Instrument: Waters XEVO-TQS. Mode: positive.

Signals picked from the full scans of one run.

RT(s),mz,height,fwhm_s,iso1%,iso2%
54,140.154,8.0e6,12,-,-
54,140.218,7.5e6,14,-,-
54,139.706,6.8e6,16,-,-
54,139.642,6.0e6,14,-,-
54,200.094,4.4e6,24,-,-
54,155.972,2.7e6,29,-,-
54,116.651,2.4e6,27,-,-
54,156.164,2.0e6,31,-,-
54,159.046,2.0e6,31,-,-
54,155.652,1.8e6,8,-,-
54,159.174,1.8e6,55,-,-
54,158.661,1.5e6,10,-,-
54,140.858,1.5e6,12,-,-
56,139.962,8.2e6,14,-,-
56,139.834,7.7e6,12,-,-
56,140.026,6.8e6,12,-,-
56,139.513,6.3e6,12,-,-
56,155.780,2.3e6,20,-,-
56,217.256,2.3e6,18,-,-
56,188.952,1.5e6,8,-,-
56,155.459,1.3e6,8,-,-
58,139.898,7.1e6,12,-,-
58,139.577,6.4e6,14,-,-
58,139.770,6.4e6,12,-,-
58,188.696,2.7e6,37,-,-
58,155.844,2.6e6,8,-,-
58,156.100,2.3e6,8,-,-
58,156.228,2.0e6,8,-,-
58,218.921,1.8e6,8,-,-
62,158.405,5.3e6,16,-,-
62,279.498,3.8e6,16,-,-
62,176.721,3.1e6,51,-,-
62,174.031,3.1e6,29,-,-
62,176.528,2.8e6,39,-,-
62,118.124,1.8e6,24,-,-
62,268.805,1.8e6,12,-,-
64,59.908,6.4e7,16,-,-
64,60.100,6.3e7,16,-,-
64,59.715,5.3e7,14,-,-
64,60.292,4.8e7,16,-,-
64,60.356,4.0e7,12,-,-
64,59.523,2.7e7,14,-,-
64,59.459,1.8e7,16,-,-
64,59.331,1.8e7,14,-,-
64,60.996,8.8e6,16,-,-
64,61.060,8.6e6,14,-,-
64,60.676,8.4e6,14,-,-
64,61.188,7.4e6,14,-,-
64,61.317,6.6e6,14,-,-
64,60.612,6.6e6,16,-,-
64,61.253,6.2e6,14,-,-
64,176.144,3.0e6,16,-,-
64,174.223,3.0e6,84,-,-
64,55.745,2.6e6,12,-,-
64,174.543,2.4e6,27,-,-
64,215.335,2.3e6,45,-,-
64,218.281,2.3e6,10,-,-
64,174.415,2.2e6,41,-,-
64,56.193,2.1e6,14,-,-
64,217.128,2.0e6,59,-,-
64,175.312,1.9e6,35,-,-
64,174.671,1.9e6,47,-,-
64,175.055,1.5e6,12,-,-
66,59.203,1.9e7,14,-,-
66,60.420,1.9e7,12,-,-
66,60.740,9.1e6,12,-,-
66,61.124,8.5e6,14,-,-
66,60.484,8.4e6,14,-,-
66,60.548,7.2e6,16,-,-
66,192.026,6.3e6,10,-,-
66,61.381,3.8e6,12,-,-
66,56.065,3.7e6,14,-,-
66,192.474,3.6e6,8,-,-
66,174.351,3.2e6,12,-,-
66,192.218,2.8e6,10,-,-
66,217.448,2.5e6,31,-,-
66,195.356,2.3e6,16,-,-
66,182.164,2.2e6,20,-,-
66,194.651,2.0e6,18,-,-
66,217.897,1.7e6,12,-,-
68,59.075,2.1e7,12,-,-
68,59.395,2.0e7,12,-,-
68,59.011,1.9e7,14,-,-
68,58.947,1.8e7,14,-,-
68,59.267,1.7e7,12,-,-
68,58.883,1.7e7,16,-,-
68,58.819,1.6e7,16,-,-
68,58.499,8.6e6,12,-,-
68,157.637,5.6e6,39,-,-
68,199.390,4.7e6,16,-,-
68,143.228,3.7e6,45,-,-
68,175.888,3.4e6,14,-,-
68,175.568,3.2e6,31,-,-
68,143.356,3.2e6,20,-,-
68,129.267,3.1e6,37,-,-
68,176.336,2.5e6,8,-,-
68,150.336,2.2e6,20,-,-
68,74.062,2.0e6,51,-,-
68,195.612,1.9e6,29,-,-
68,87.127,1.8e6,24,-,-
70,199.262,6.8e6,37,-,-
70,199.006,6.1e6,39,-,-
70,198.814,5.4e6,16,-,-
70,142.908,5.3e6,35,-,-
70,111.335,5.1e6,14,-,-
70,157.445,4.1e6,55,-,-
70,143.484,3.7e6,29,-,-
70,188.055,3.5e6,12,-,-
70,218.025,3.0e6,18,-,-
70,214.695,2.9e6,57,-,-
70,189.528,2.7e6,29,-,-
70,216.744,2.7e6,27,-,-
70,189.080,2.7e6,33,-,-
70,189.336,2.6e6,45,-,-
70,182.100,2.4e6,22,-,-
70,217.705,2.2e6,12,-,-
70,73.869,2.2e6,10,-,-
70,182.036,2.0e6,33,-,-
70,73.998,2.0e6,10,-,-
70,130.356,1.7e6,10,-,-
72,142.844,3.4e6,47,-,-
72,143.164,3.4e6,45,-,-
72,188.119,2.8e6,18,-,-
72,177.873,2.0e6,37,-,-
74,139.642,9.0e6,12,-,-
74,98.206,2.2e6,16,-,-
74,155.908,2.1e6,8,-,-
74,155.844,1.9e6,8,-,-
76,140.218,8.9e6,12,-,-
76,140.090,8.9e6,12,-,-
76,140.026,8.3e6,12,-,-
76,139.770,8.2e6,10,-,-
76,139.706,8.0e6,10,-,-
76,139.898,7.9e6,16,-,-
76,139.834,7.4e6,14,-,-
76,139.577,7.2e6,10,-,-
76,139.513,6.9e6,12,-,-
76,110.951,5.4e6,39,-,-
76,111.143,4.8e6,43,-,-
76,110.823,4.2e6,51,-,-
76,183.765,4.1e6,33,-,-
76,155.652,2.4e6,8,-,-
76,182.292,1.6e6,20,-,-
79,140.282,5.7e6,14,-,-
79,184.469,5.4e6,29,-,-
79,183.893,5.0e6,29,-,-
79,110.759,4.2e6,45,-,-
79,183.829,4.0e6,49,-,-
79,183.957,4.0e6,45,-,-
79,156.036,2.1e6,8,-,-
79,189.144,1.9e6,16,-,-
81,184.085,6.1e6,27,-,-
81,184.277,4.3e6,43,-,-
81,183.637,3.4e6,14,-,-
81,216.808,3.3e6,27,-,-
81,110.631,3.2e6,39,-,-
81,195.099,3.0e6,29,-,-
81,194.907,2.9e6,27,-,-
81,216.872,2.1e6,14,-,-
81,171.213,1.9e6,14,-,-
83,114.281,3.6e6,8,-,-
83,124.784,3.4e6,37,-,-
83,195.292,3.3e6,16,-,-
83,178.065,3.1e6,35,-,-
85,199.198,6.9e6,18,-,-
85,110.887,6.6e6,31,-,-
85,60.740,6.2e6,16,-,-
85,111.015,5.5e6,45,-,-
85,184.405,5.3e6,24,-,-
85,184.149,4.9e6,29,-,-
85,184.021,4.7e6,24,-,-
85,110.695,4.6e6,22,-,-
85,142.780,4.3e6,39,-,-
85,184.341,4.1e6,33,-,-
85,217.000,4.0e6,35,-,-
85,129.203,3.6e6,14,-,-
85,194.715,3.4e6,22,-,-
85,128.626,2.9e6,37,-,-
85,188.824,2.9e6,31,-,-
85,217.064,2.9e6,16,-,-
85,196.060,2.7e6,22,-,-
85,178.001,2.6e6,31,-,-
85,179.922,2.6e6,24,-,-
85,196.188,2.6e6,24,-,-
85,129.139,2.6e6,29,-,-
85,181.844,2.2e6,33,-,-
85,177.169,2.2e6,29,-,-
87,59.972,4.6e7,14,-,-
87,60.100,4.3e7,14,-,-
87,60.292,3.5e7,14,-,-
87,59.587,2.9e7,14,-,-
87,60.356,2.9e7,14,-,-
87,58.947,2.4e7,14,-,-
87,59.331,2.1e7,14,-,-
87,59.203,1.9e7,16,-,-
87,59.395,1.7e7,12,-,-
87,59.459,1.5e7,14,-,-
87,111.207,6.4e6,39,-,-
87,60.868,5.6e6,14,-,-
87,111.399,5.5e6,10,-,-
87,111.079,5.3e6,51,-,-
87,60.612,5.2e6,35,-,-
87,184.213,4.8e6,43,-,-
87,129.331,4.8e6,8,-,-
87,111.271,4.7e6,35,-,-
87,56.065,4.4e6,12,-,-
87,172.622,4.2e6,24,-,-
87,196.572,4.1e6,31,-,-
87,111.463,3.7e6,35,-,-
87,183.701,3.6e6,27,-,-
87,55.745,3.5e6,10,-,-
87,56.257,3.5e6,10,-,-
87,142.972,3.5e6,20,-,-
87,197.341,3.4e6,16,-,-
87,55.681,3.3e6,33,-,-
87,178.386,2.8e6,43,-,-
87,128.819,2.8e6,35,-,-
87,184.533,2.7e6,24,-,-
87,195.228,2.7e6,16,-,-
87,175.760,2.6e6,12,-,-
87,189.208,2.5e6,12,-,-
87,142.715,2.4e6,51,-,-
87,198.493,2.3e6,29,-,-
87,203.937,2.3e6,22,-,-
87,268.484,2.3e6,12,-,-
89,59.267,2.3e7,16,-,-
89,60.420,1.5e7,14,-,-
89,127.986,7.1e6,80,-,-
89,128.498,5.6e6,14,-,-
89,198.942,5.6e6,22,-,-
89,188.311,5.2e6,16,-,-
89,58.434,5.1e6,10,-,-
89,196.636,4.7e6,18,-,-
89,188.055,4.4e6,18,-,-
89,188.375,4.4e6,16,-,-
89,187.927,4.2e6,20,-,-
89,187.799,3.7e6,18,-,-
89,143.420,3.3e6,53,-,-
89,178.321,3.2e6,35,-,-
89,129.075,3.0e6,37,-,-
89,128.947,2.7e6,33,-,-
89,187.735,2.5e6,22,-,-
89,188.504,2.5e6,16,-,-
91,60.164,4.4e7,14,-,-
91,59.075,2.4e7,16,-,-
91,58.755,2.3e7,16,-,-
91,59.139,2.2e7,16,-,-
91,58.563,1.2e7,16,-,-
91,127.922,6.7e6,37,-,-
91,128.050,6.5e6,41,-,-
91,125.040,5.5e6,16,-,-
91,188.440,5.5e6,12,-,-
91,124.912,5.2e6,24,-,-
91,128.370,5.2e6,57,-,-
91,187.991,5.1e6,14,-,-
91,198.622,5.0e6,22,-,-
91,188.247,5.0e6,24,-,-
91,188.568,4.8e6,12,-,-
91,188.119,4.5e6,12,-,-
91,60.484,4.5e6,12,-,-
91,56.129,4.1e6,33,-,-
91,55.809,4.0e6,14,-,-
91,173.775,3.9e6,16,-,-
91,143.292,3.6e6,39,-,-
91,125.232,3.5e6,27,-,-
91,188.183,3.5e6,16,-,-
91,125.168,3.5e6,27,-,-
91,195.164,3.3e6,18,-,-
91,221.995,3.2e6,8,-,-
91,178.193,3.2e6,12,-,-
91,124.656,2.4e6,18,-,-
91,204.001,2.1e6,10,-,-
93,173.198,1.3e7,57,-,-
93,173.326,1.1e7,57,-,-
93,173.262,1.0e7,61,-,-
93,173.006,9.3e6,65,-,-
93,173.519,9.0e6,59,-,-
93,172.878,9.0e6,59,-,-
93,173.391,8.7e6,59,-,-
93,172.814,8.3e6,57,-,-
93,128.306,7.5e6,16,-,-
93,238.900,6.6e6,16,-,-
93,124.848,5.3e6,24,-,-
93,239.541,5.2e6,14,-,-
93,125.296,4.4e6,16,-,-
93,239.605,4.4e6,12,-,-
93,125.104,4.2e6,22,-,-
93,127.666,4.2e6,33,-,-
93,197.277,4.2e6,35,-,-
93,187.863,3.9e6,27,-,-
93,129.011,3.8e6,41,-,-
93,55.616,3.5e6,18,-,-
93,143.100,3.5e6,39,-,-
93,200.094,3.4e6,12,-,-
93,125.488,3.3e6,12,-,-
93,143.036,3.1e6,47,-,-
93,189.016,3.0e6,41,-,-
93,204.321,2.9e6,12,-,-
93,129.459,2.9e6,16,-,-
93,239.669,2.8e6,20,-,-
93,261.120,2.8e6,14,-,-
93,129.587,2.4e6,16,-,-
93,128.755,2.2e6,31,-,-
93,188.760,1.9e6,41,-,-
95,239.221,9.1e6,10,-,-
95,239.028,9.0e6,12,-,-
95,226.670,8.9e6,29,-,-
95,239.349,7.9e6,12,-,-
95,239.285,7.7e6,14,-,-
95,284.749,7.6e6,22,-,-
95,238.964,7.1e6,12,-,-
95,239.093,7.1e6,12,-,-
95,239.413,6.7e6,12,-,-
95,239.477,6.5e6,12,-,-
95,238.836,6.3e6,14,-,-
95,125.424,3.0e6,18,-,-
97,284.877,1.0e7,29,-,-
97,140.026,1.0e7,12,-,-
97,139.962,9.3e6,16,-,-
97,239.157,9.0e6,14,-,-
97,238.708,7.6e6,10,-,-
97,139.706,7.1e6,8,-,-
97,172.750,7.0e6,65,-,-
97,238.772,6.5e6,16,-,-
97,172.686,4.9e6,67,-,-
97,199.710,3.7e6,8,-,-
97,140.410,2.6e6,10,-,-
99,139.642,8.7e6,16,-,-
99,139.770,7.5e6,14,-,-
99,139.834,7.4e6,12,-,-
99,188.952,2.5e6,31,-,-
101,140.154,8.1e6,39,-,-
101,282.700,6.4e6,12,-,-
101,299.669,4.5e6,12,-,-
101,282.636,4.5e6,10,-,-
103,227.054,2.1e7,12,-,-
103,227.182,1.7e7,18,-,-
103,227.118,1.7e7,20,-,-
103,226.990,1.7e7,18,-,-
103,226.862,1.6e7,20,-,-
103,285.197,1.5e7,29,-,-
103,227.310,1.5e7,20,-,-
103,227.374,1.5e7,29,-,-
103,226.926,1.5e7,20,-,-
103,227.246,1.4e7,22,-,-
103,283.212,1.4e7,14,-,-
103,285.069,1.4e7,27,-,-
103,285.261,1.4e7,22,-,-
103,227.438,1.3e7,22,-,-
103,285.325,1.3e7,31,-,-
103,285.453,1.3e7,22,-,-
103,226.798,1.2e7,20,-,-
103,226.734,1.1e7,18,-,-
103,285.133,1.1e7,24,-,-
103,285.389,1.1e7,22,-,-
103,285.517,1.0e7,31,-,-
103,284.813,9.7e6,22,-,-
103,299.925,9.2e6,14,-,-
103,269.509,7.4e6,53,-,-
103,227.630,7.3e6,35,-,-
103,285.645,7.0e6,31,-,-
103,284.685,6.6e6,27,-,-
103,228.206,4.2e6,12,-,-
103,228.078,3.3e6,18,-,-
105,283.340,1.3e7,12,-,-
105,283.148,1.3e7,14,-,-
105,283.020,1.3e7,12,-,-
105,227.502,1.3e7,20,-,-
105,283.468,1.2e7,12,-,-
105,283.276,1.2e7,12,-,-
105,300.309,1.2e7,14,-,-
105,269.829,1.2e7,53,-,-
105,283.404,1.1e7,14,-,-
105,284.941,1.1e7,24,-,-
105,285.005,1.1e7,24,-,-
105,300.373,1.1e7,14,-,-
105,283.084,1.1e7,12,-,-
105,300.117,1.1e7,16,-,-
105,299.989,1.1e7,12,-,-
105,282.892,1.0e7,12,-,-
105,283.532,1.0e7,10,-,-
105,300.181,1.0e7,14,-,-
105,227.566,1.0e7,16,-,-
105,282.764,9.8e6,14,-,-
105,285.581,9.7e6,24,-,-
105,282.956,9.3e6,16,-,-
105,299.861,9.3e6,12,-,-
105,300.437,9.0e6,16,-,-
105,173.070,8.9e6,69,-,-
105,300.501,8.8e6,14,-,-
105,282.828,8.7e6,14,-,-
105,269.701,8.7e6,77,-,-
105,300.629,8.5e6,10,-,-
105,283.596,7.9e6,10,-,-
105,299.733,6.7e6,14,-,-
105,283.660,6.7e6,18,-,-
105,227.758,5.8e6,20,-,-
105,227.694,5.4e6,14,-,-
105,285.709,5.4e6,29,-,-
105,285.837,4.3e6,24,-,-
